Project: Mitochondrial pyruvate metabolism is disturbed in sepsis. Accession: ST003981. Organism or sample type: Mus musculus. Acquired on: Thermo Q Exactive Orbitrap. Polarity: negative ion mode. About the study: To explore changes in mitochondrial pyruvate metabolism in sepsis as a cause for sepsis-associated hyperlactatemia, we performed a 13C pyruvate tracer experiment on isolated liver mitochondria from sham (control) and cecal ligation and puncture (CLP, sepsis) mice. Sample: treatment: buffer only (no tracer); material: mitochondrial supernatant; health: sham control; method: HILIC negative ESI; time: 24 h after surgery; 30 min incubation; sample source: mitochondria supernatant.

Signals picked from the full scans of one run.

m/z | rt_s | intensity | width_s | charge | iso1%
439.317 | 1873 | 1.5e6 | 16 | 1 | 26
528.474 | 1873 | 1.0e6 | 70 | 1 | 34
447.343 | 1875 | 5.1e5 | 14 | - | -
399.358 | 1875 | 3.9e5 | 30 | - | -
454.352 | 1876 | 7.2e5 | 13 | - | -
557.389 | 1876 | 3.6e5 | 12 | - | -
436.353 | 1878 | 3.7e5 | 11 | - | -
269.259 | 1878 | 6.7e5 | 14 | - | -
357.310 | 1878 | 3.2e5 | 23 | - | -
556.386 | 1879 | 1.0e6 | 14 | - | -
341.279 | 1879 | 9.0e5 | 14 | 1 | 23
445.363 | 1879 | 4.0e5 | 36 | - | -
425.337 | 1880 | 2.5e6 | 14 | 1 | 23
472.375 | 1880 | 4.1e5 | 32 | - | -
507.380 | 1880 | 3.7e5 | 244 | - | -
267.243 | 1880 | 2.6e6 | 18 | 1 | 18
387.321 | 1881 | 6.2e6 | 17 | 1 | 23
363.276 | 1881 | 3.1e5 | 18 | - | -
327.300 | 1882 | 7.2e5 | 17 | - | -
476.277 | 1882 | 4.6e5 | 58 | - | -
557.437 | 1882 | 3.9e5 | 18 | - | -
493.364 | 1882 | 1.4e6 | 13 | 1 | 32
339.299 | 1883 | 2.4e6 | 15 | 1 | 23
279.232 | 1883 | 1.1e7 | 7 | 1 | 18
337.284 | 1883 | 3.0e6 | 26 | - | -
411.321 | 1883 | 7.8e5 | 18 | - | -
432.383 | 1883 | 3.7e5 | 29 | - | -
147.030 | 1883 | 3.5e5 | 11 | - | -
467.348 | 1884 | 1.2e6 | 35 | - | -
319.274 | 1884 | 3.1e5 | 32 | - | -
482.395 | 1884 | 3.1e5 | 24 | - | -
170.118 | 1884 | 3.4e6 | 18 | 1 | 10
556.433 | 1884 | 1.0e6 | 18 | - | -
381.310 | 1884 | 3.5e5 | 17 | - | -
196.170 | 1885 | 6.4e5 | 24 | - | -
408.310 | 1886 | 3.8e5 | 18 | - | -
468.352 | 1886 | 3.5e5 | 54 | - | -
130.944 | 1886 | 9.5e6 | 21 | - | -
112.040 | 1887 | 3.2e5 | 38 | - | -
532.388 | 1887 | 5.3e5 | 19 | - | -
87.046 | 1887 | 4.4e5 | 4 | - | -
402.311 | 1888 | 7.3e5 | 14 | - | -
130.944 | 1888 | 9.8e6 | 5 | - | -
369.274 | 1888 | 7.9e5 | 17 | - | -
469.437 | 1888 | 7.6e5 | 13 | - | -
462.333 | 1889 | 9.0e5 | 13 | 1 | 28
413.337 | 1889 | 5.7e5 | 30 | - | -
865.576 | 1891 | 5.4e5 | 239 | - | -
100.934 | 1893 | 6.9e6 | 9 | - | -
386.289 | 1893 | 2.0e6 | 18 | - | -
327.271 | 1893 | 6.8e5 | 18 | - | -
465.405 | 1893 | 3.5e5 | 25 | - | -
510.427 | 1893 | 3.0e5 | 26 | - | -
433.319 | 1893 | 6.4e5 | 22 | 1 | 24
430.364 | 1893 | 6.4e5 | 14 | - | -
338.287 | 1893 | 6.3e5 | 25 | - | -
525.427 | 1893 | 3.3e5 | 25 | - | -
458.367 | 1894 | 9.1e5 | 55 | 1 | 16
393.293 | 1894 | 3.1e5 | 10 | - | -
326.268 | 1894 | 3.4e6 | 18 | - | -
414.313 | 1894 | 9.0e5 | 16 | - | -
387.293 | 1894 | 4.7e5 | 16 | - | -
445.319 | 1895 | 3.9e5 | 12 | - | -
540.401 | 1895 | 3.1e5 | 26 | - | -
469.364 | 1895 | 2.6e6 | 18 | - | -
283.238 | 1896 | 1.1e6 | 16 | 1 | 19
130.944 | 1897 | 1.0e7 | 3 | - | -
87.009 | 1897 | 2.6e6 | 2 | - | -
378.336 | 1898 | 7.2e6 | 16 | 1 | 26
470.367 | 1898 | 7.4e5 | 24 | - | -
267.232 | 1898 | 4.3e5 | 17 | - | -
457.363 | 1898 | 3.3e6 | 55 | - | -
424.342 | 1898 | 1.8e6 | 17 | 1 | 26
864.572 | 1898 | 9.3e5 | 260 | - | -
367.295 | 1899 | 3.4e5 | 21 | - | -
509.359 | 1900 | 3.5e5 | 22 | - | -
87.009 | 1901 | 2.6e6 | 26 | - | -
147.030 | 1901 | 3.5e5 | 22 | - | -
388.305 | 1901 | 3.6e5 | 17 | - | -
431.340 | 1902 | 4.2e5 | 18 | - | -
459.379 | 1902 | 1.2e6 | 22 | 1 | 32
414.332 | 1902 | 7.7e5 | 14 | 1 | 28
578.490 | 1902 | 5.8e5 | 49 | 1 | 36
220.206 | 1902 | 5.6e5 | 13 | - | -
455.384 | 1903 | 8.0e6 | 14 | 1 | 28
354.310 | 1903 | 4.9e5 | 14 | - | -
470.395 | 1903 | 4.3e5 | 14 | - | -
413.289 | 1903 | 4.1e5 | 12 | - | -
238.217 | 1903 | 8.2e5 | 15 | - | -
695.311 | 1904 | 2.2e6 | 11 | 1 | 39
311.294 | 1904 | 4.3e5 | 28 | - | -
314.268 | 1905 | 4.5e5 | 14 | - | -
410.326 | 1905 | 3.4e5 | 14 | - | -
500.406 | 1905 | 3.3e5 | 28 | - | -
147.030 | 1908 | 3.8e5 | 4 | - | -
130.944 | 1909 | 1.1e7 | 11 | - | -
255.225 | 1909 | 1.9e6 | 6 | 1 | 19
255.223 | 1909 | 6.1e5 | 7 | - | -
483.416 | 1909 | 4.7e5 | 17 | - | -
255.239 | 1909 | 1.3e6 | 14 | - | -
